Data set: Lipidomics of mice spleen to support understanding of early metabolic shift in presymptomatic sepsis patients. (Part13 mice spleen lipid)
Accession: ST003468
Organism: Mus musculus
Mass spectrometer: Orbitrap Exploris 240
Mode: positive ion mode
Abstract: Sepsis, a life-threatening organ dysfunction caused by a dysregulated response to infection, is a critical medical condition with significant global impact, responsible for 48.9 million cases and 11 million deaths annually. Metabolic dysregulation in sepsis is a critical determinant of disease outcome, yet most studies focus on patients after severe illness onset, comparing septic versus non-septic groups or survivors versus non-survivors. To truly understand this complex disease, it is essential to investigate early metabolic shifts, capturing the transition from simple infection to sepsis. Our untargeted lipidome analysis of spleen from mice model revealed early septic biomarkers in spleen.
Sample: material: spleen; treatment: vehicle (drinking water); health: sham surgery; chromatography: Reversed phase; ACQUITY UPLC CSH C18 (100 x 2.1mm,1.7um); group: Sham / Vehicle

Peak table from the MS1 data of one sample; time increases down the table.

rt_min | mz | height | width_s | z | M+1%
5.63 | 927.252 | 4.1e5 | 7 | 1 | 91
5.64 | 788.269 | 9.2e5 | 5 | 1 | 70
5.64 | 650.470 | 5.4e5 | 8 | 1 | 46
5.67 | 521.381 | 8.2e5 | 6 | 1 | 33
5.68 | 516.426 | 2.3e6 | 6 | 1 | 32
5.68 | 572.489 | 1.0e6 | 6 | 1 | 37
5.68 | 544.457 | 8.4e5 | 5 | 1 | 35
5.68 | 537.355 | 7.6e5 | 5 | 1 | 30
5.68 | 933.127 | 6.5e5 | 6 | 1 | 78
5.68 | 558.473 | 6.1e5 | 5 | 1 | 39
5.68 | 917.148 | 4.9e5 | 6 | 1 | 90
5.69 | 612.200 | 3.3e6 | 7 | 1 | 58
5.69 | 968.260 | 2.4e6 | 7 | 1 | 92
5.69 | 940.229 | 2.3e6 | 7 | 1 | 90
5.69 | 954.244 | 9.9e5 | 7 | 1 | 91
5.69 | 877.160 | 4.6e5 | 7 | - | -
5.69 | 878.162 | 4.2e5 | 6 | - | -
5.69 | 879.160 | 3.8e5 | 5 | 1 | 48
5.71 | 902.575 | 2.1e6 | 7 | 1 | 52
5.71 | 726.531 | 8.1e5 | 5 | 1 | 51
5.71 | 740.547 | 4.2e5 | 7 | 1 | 60
5.71 | 640.231 | 3.4e5 | 7 | 1 | 57
5.72 | 754.563 | 3.0e6 | 5 | 1 | 49
5.72 | 698.499 | 2.1e6 | 5 | 1 | 45
5.72 | 885.549 | 4.4e5 | 7 | 1 | 76
5.73 | 852.555 | 3.6e5 | 8 | 1 | 53
5.74 | 714.214 | 1.7e6 | 7 | 1 | 58
5.74 | 812.523 | 7.2e5 | 7 | 1 | 52
5.74 | 604.497 | 6.5e5 | 5 | 1 | 44
5.74 | 531.408 | 6.2e5 | 5 | 1 | 47
5.74 | 762.507 | 5.8e5 | 6 | 1 | 43
5.74 | 805.265 | 3.6e5 | 5 | 1 | 50
5.74 | 553.389 | 3.4e5 | 5 | 1 | 35
5.75 | 784.513 | 2.0e6 | 7 | 1 | 48
5.76 | 865.232 | 1.2e6 | 6 | 1 | 83
5.76 | 728.231 | 4.4e5 | 5 | 1 | 56
5.76 | 822.147 | 3.9e5 | 5 | 1 | 68
5.78 | 864.231 | 1.3e6 | 6 | - | -
5.78 | 801.161 | 6.2e5 | 6 | - | -
5.78 | 802.164 | 5.3e5 | 5 | 1 | 79
5.78 | 878.251 | 4.7e5 | 6 | 1 | 84
5.78 | 669.156 | 4.4e5 | 9 | - | -
5.79 | 857.129 | 4.3e5 | 5 | 1 | 79
5.81 | 804.552 | 4.4e5 | 7 | 1 | 58
5.81 | 393.339 | 3.3e5 | 5 | - | -
5.82 | 394.346 | 3.5e5 | 6 | 1 | 23
5.84 | 933.127 | 9.6e5 | 6 | 1 | 86
5.84 | 917.149 | 6.1e5 | 7 | - | -
5.84 | 877.160 | 4.1e5 | 6 | - | -
5.85 | 940.228 | 3.5e6 | 7 | 1 | 90
5.85 | 954.244 | 1.6e6 | 7 | 1 | 81
5.85 | 878.161 | 3.7e5 | 8 | - | -
5.85 | 879.159 | 3.5e5 | 7 | 1 | 59
5.86 | 788.269 | 6.4e5 | 6 | 1 | 54
5.86 | 918.146 | 5.7e5 | 7 | 1 | 93
5.86 | 914.544 | 4.3e5 | 8 | 1 | 68
5.87 | 689.559 | 2.0e6 | 7 | 1 | 40
5.87 | 355.070 | 6.8e5 | 6 | - | -
5.87 | 787.065 | 3.4e5 | 7 | 2 | 87
5.89 | 371.101 | 3.9e6 | 6 | 1 | 30
5.89 | 654.247 | 3.5e6 | 6 | 1 | 58
5.89 | 647.145 | 7.0e5 | 5 | 1 | 52
5.89 | 668.263 | 5.4e5 | 6 | - | -
5.89 | 669.263 | 4.0e5 | 5 | - | -
5.90 | 445.120 | 1.4e6 | 6 | 1 | 41
5.90 | 856.585 | 9.6e5 | 8 | 1 | 57
5.90 | 811.531 | 4.0e5 | 11 | - | -
5.91 | 878.575 | 4.2e5 | 7 | 1 | 44
5.92 | 518.405 | 4.5e5 | 7 | 2 | 46
5.92 | 832.294 | 3.7e5 | 6 | 1 | 72
5.93 | 810.528 | 8.9e5 | 11 | - | -
5.93 | 368.389 | 6.2e5 | 6 | 1 | 33
5.94 | 792.552 | 4.1e5 | 7 | 1 | 44
5.95 | 517.902 | 5.8e5 | 7 | - | -
5.96 | 760.512 | 6.6e5 | 7 | 1 | 42
5.97 | 804.226 | 1.0e6 | 7 | 1 | 72
5.97 | 818.241 | 7.4e5 | 6 | - | -
5.97 | 819.242 | 6.2e5 | 5 | 1 | 70
5.97 | 745.154 | 4.7e5 | 6 | 1 | 74
5.98 | 790.212 | 3.2e6 | 5 | 1 | 69
5.99 | 783.110 | 8.1e5 | 7 | 1 | 73
6.01 | 670.242 | 1.4e6 | 8 | 1 | 59
6.01 | 698.274 | 3.7e5 | 5 | 1 | 52
6.01 | 577.127 | 3.7e5 | 5 | 1 | 56
6.04 | 972.164 | 5.0e5 | 7 | 1 | 80
6.09 | 828.552 | 1.3e6 | 6 | 1 | 60
6.09 | 706.211 | 9.2e5 | 4 | - | -
6.10 | 686.186 | 4.0e6 | 6 | - | -
6.10 | 595.136 | 3.1e6 | 5 | 1 | 50
6.10 | 687.185 | 3.0e6 | 5 | 1 | 59
6.10 | 723.143 | 1.1e6 | 5 | 1 | 66
6.10 | 730.245 | 6.4e5 | 4 | 1 | 60
6.10 | 745.261 | 5.1e5 | 4 | - | -
6.11 | 788.522 | 3.3e6 | 7 | 1 | 49
6.14 | 300.062 | 1.4e6 | 8 | - | -
6.15 | 875.177 | 2.9e6 | 7 | 1 | 44
6.15 | 285.009 | 2.6e6 | 6 | - | -
6.15 | 884.280 | 1.7e6 | 5 | - | -
6.15 | 227.022 | 8.0e5 | 8 | - | -
6.16 | 268.978 | 3.4e6 | 6 | - | -
